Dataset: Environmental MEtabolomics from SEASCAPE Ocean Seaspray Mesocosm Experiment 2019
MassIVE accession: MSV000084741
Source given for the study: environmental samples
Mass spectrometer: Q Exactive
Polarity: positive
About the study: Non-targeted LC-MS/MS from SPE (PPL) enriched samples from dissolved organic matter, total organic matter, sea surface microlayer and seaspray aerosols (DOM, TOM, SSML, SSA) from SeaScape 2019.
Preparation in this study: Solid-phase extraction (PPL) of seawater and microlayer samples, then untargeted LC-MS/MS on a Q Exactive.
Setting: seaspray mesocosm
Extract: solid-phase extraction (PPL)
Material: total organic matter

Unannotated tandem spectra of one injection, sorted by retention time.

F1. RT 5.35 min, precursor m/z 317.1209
strong (>30%): 317.1211
weak (<5%): 229.1818 243.1344 299.1026 162.0552 285.1245 299.1376 138.0916 200.0369 257.0922

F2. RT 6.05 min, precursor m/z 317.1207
strong (>30%): 317.1209
weak (<5%): 229.1824 299.1033 230.1860

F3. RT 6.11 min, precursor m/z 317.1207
strong (>30%): 317.1213
weak (<5%): 229.1826 299.1038

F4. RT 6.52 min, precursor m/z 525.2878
strong (>30%): 122.0714

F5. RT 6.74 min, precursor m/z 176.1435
strong (>30%): 120.0809 176.1437

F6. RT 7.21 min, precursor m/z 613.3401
strong (>30%): 122.0709

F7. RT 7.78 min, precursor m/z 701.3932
strong (>30%): 122.0714

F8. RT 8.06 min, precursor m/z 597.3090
strong (>30%): 122.0712

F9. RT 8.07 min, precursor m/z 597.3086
strong (>30%): 122.0711

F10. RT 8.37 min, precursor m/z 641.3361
strong (>30%): 122.0713

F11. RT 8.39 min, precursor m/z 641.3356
strong (>30%): 122.0707

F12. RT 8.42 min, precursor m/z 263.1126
strong (>30%): 203.1052 235.1151 217.1214 203.0694 189.0904 175.1122 189.0548 147.0809 161.0968 235.0770 175.0757 235.1481 185.0968 245.1189 175.0872 207.1173 217.0866 189.1284 171.0814 221.1320 248.1207 149.0965

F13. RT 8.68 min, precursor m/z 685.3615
strong (>30%): 122.0713

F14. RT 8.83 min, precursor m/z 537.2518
strong (>30%): 122.0713

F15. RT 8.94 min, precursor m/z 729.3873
strong (>30%): 122.0710

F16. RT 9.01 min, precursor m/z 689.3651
strong (>30%): 176.1071 601.3719
medium (5-30%): 206.1179 177.1146 234.1115 122.0711 601.2747
weak (<5%): 123.0798 216.1024

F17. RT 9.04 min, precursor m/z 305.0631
strong (>30%): 305.0656 245.1142
medium (5-30%): 259.1324 203.1071 199.1119 217.1215 227.1057 245.1518 287.1673 231.1380 231.0999 213.1279 241.1218 273.0876 171.1167 189.0908 157.1019 161.0962 213.0914 173.0966 245.0939 287.1353 227.0713 199.0758 143.0859 159.1174 245.0817 273.1199

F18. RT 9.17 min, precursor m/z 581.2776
strong (>30%): 122.0718

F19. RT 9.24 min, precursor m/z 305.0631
strong (>30%): 305.0659
medium (5-30%): 245.1151 259.1316 231.1010 217.1221 203.1062 199.1112 213.0904 287.1640 231.1379 185.0968 227.1070 273.0890 161.0956 217.0848 287.1310 287.1036
weak (<5%): 157.1016 245.1547 201.0919 187.1125 213.1282 277.1237 245.0824 241.1235 171.1170 159.1174 147.0808

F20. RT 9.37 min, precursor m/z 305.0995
strong (>30%): 305.1018
medium (5-30%): 245.1149 259.1322 221.1172 273.0902 245.0783 231.1000 203.1064 185.0963 199.1116 287.1641 217.1218 231.1369 217.0855 227.1061 247.1317 171.1164 137.0597 189.0902 287.1320 245.1551 199.0756 213.0920 157.1016 177.0902 259.1712 159.0807 175.1119

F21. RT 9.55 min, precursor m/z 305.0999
strong (>30%): 305.1017
medium (5-30%): 245.1149 247.1334 203.1067 259.1318 227.1082 185.0963 137.0598 287.1637 217.1227 199.1111 217.0852 245.1518 259.1688 245.0792 231.1023 187.1125 287.1273 171.1170 241.1224 227.1437 159.1171 231.1383 213.1285 135.0809 107.0857 163.0758
weak (<5%): 185.1332

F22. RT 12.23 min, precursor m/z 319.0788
strong (>30%): 319.0823 259.1322 185.0965
medium (5-30%): 157.1013 245.1156 231.1383 213.1275 273.1486 199.1115 241.1219 301.1464 301.1779 227.1431 217.1232 187.1129 217.0877 213.0919 255.1394 245.1548 171.1178 161.0965 203.1073 227.1083 231.1031 245.0821 165.0917 145.1016 189.0923

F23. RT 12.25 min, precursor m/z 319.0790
strong (>30%): 319.0820 259.1313 185.0961
medium (5-30%): 157.1011 199.1118 203.1072 301.1414 231.1381 241.1226 273.1481 213.1279 217.1225 227.1057 245.1528 301.1820 231.1030 255.1396 213.0912 245.1185 185.1331 199.0762 145.1018 241.0869 171.1173 259.0971 161.0968 195.1176 189.1282

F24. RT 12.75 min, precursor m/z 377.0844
strong (>30%): 377.0896
medium (5-30%): 149.0236 303.1604 317.1405 160.0394 271.1346 299.1295 257.1182 345.1733 193.0498 299.1666 239.1074 229.1235 239.1434 161.0965 147.0809 215.1063 225.1281 211.1125 359.1902 243.1027 285.1500 257.1553 275.1277 243.1382 199.1120 213.1271 135.0809

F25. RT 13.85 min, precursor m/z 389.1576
strong (>30%): 389.1627
medium (5-30%): 123.0793 303.0833
weak (<5%): 255.1032 215.1065 243.1020 283.1356 311.1691 137.0575 329.1776 329.1439 107.0853 241.1238 135.0810 297.1502 265.1229 251.1431 315.1616 275.0896 227.1072 133.1011 211.1481 105.0701 157.1019 147.0804

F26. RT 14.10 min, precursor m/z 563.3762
strong (>30%): 563.3962
medium (5-30%): 563.3090 563.2672

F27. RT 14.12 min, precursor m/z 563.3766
strong (>30%): 563.3947
medium (5-30%): 563.3065 563.2668

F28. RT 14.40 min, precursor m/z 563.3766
strong (>30%): 122.0719 227.0533 184.0739

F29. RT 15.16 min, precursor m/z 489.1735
strong (>30%): 149.0232 373.0928 417.2446 207.0631 104.1067 95.0852 139.0736 373.1653 184.0730 132.1017

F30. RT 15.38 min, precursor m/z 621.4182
strong (>30%): 149.0236 184.0741

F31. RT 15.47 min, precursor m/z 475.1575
strong (>30%): 475.1535
medium (5-30%): 104.1066 149.0223 149.0954 107.0851
weak (<5%): 147.0800 121.0645 105.0697 189.1265 119.0850 121.1012 123.0798 229.1226 69.0695 193.0490 173.0952 199.0954 263.1062

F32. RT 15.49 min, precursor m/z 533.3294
strong (>30%): 244.1473

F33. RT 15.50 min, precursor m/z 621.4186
strong (>30%): 621.4415
medium (5-30%): 621.3411 621.2919
weak (<5%): 621.5457

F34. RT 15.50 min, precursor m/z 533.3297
strong (>30%): 184.0740

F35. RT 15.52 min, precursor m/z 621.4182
strong (>30%): 184.0741

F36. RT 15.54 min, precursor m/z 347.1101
strong (>30%): 347.1147
medium (5-30%): 167.0684 269.1538 159.1170 287.1659 227.1441 319.1027 291.1075 329.1779 161.0967 213.1293 191.1070 269.1187 73.0647 227.1075 107.0855 273.1506 169.1012 137.0967 145.1020 315.1633 217.1069 165.0914 218.1170 255.1021 121.0651 133.1017

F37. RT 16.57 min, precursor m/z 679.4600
strong (>30%): 184.0737

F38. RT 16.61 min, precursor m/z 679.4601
strong (>30%): 184.0729

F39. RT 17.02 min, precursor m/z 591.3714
strong (>30%): 117.0548 149.0237 184.0740

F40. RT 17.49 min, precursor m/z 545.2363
strong (>30%): 184.0734 545.2357
medium (5-30%): 459.1627 321.1697 185.0770 86.0976
weak (<5%): 124.9998 253.1071 361.1623 460.1655 149.0235 225.0736 117.0546 104.1083 217.0855 322.1729 167.0339 373.0901 139.1118 86.0924 69.0709

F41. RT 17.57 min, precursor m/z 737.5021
strong (>30%): 574.3947

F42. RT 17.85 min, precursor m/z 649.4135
strong (>30%): 184.0730 321.1734 104.1076 421.1186

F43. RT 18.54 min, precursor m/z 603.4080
strong (>30%): 561.3787 562.3823
medium (5-30%): 561.2924

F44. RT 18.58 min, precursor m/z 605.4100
strong (>30%): 563.3860 562.3671

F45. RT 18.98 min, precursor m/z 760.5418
strong (>30%): 73.0646 145.0859
medium (5-30%): 87.0438
weak (<5%): 59.0488

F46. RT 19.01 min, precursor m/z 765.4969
strong (>30%): 104.1077

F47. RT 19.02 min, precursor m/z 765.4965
strong (>30%): 104.1070

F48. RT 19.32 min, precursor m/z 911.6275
strong (>30%): 184.0737

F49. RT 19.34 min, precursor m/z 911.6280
strong (>30%): 184.0737 183.3791

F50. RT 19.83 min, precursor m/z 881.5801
strong (>30%): 104.1066 132.1023 697.3024

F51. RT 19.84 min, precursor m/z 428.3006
strong (>30%): 206.4797
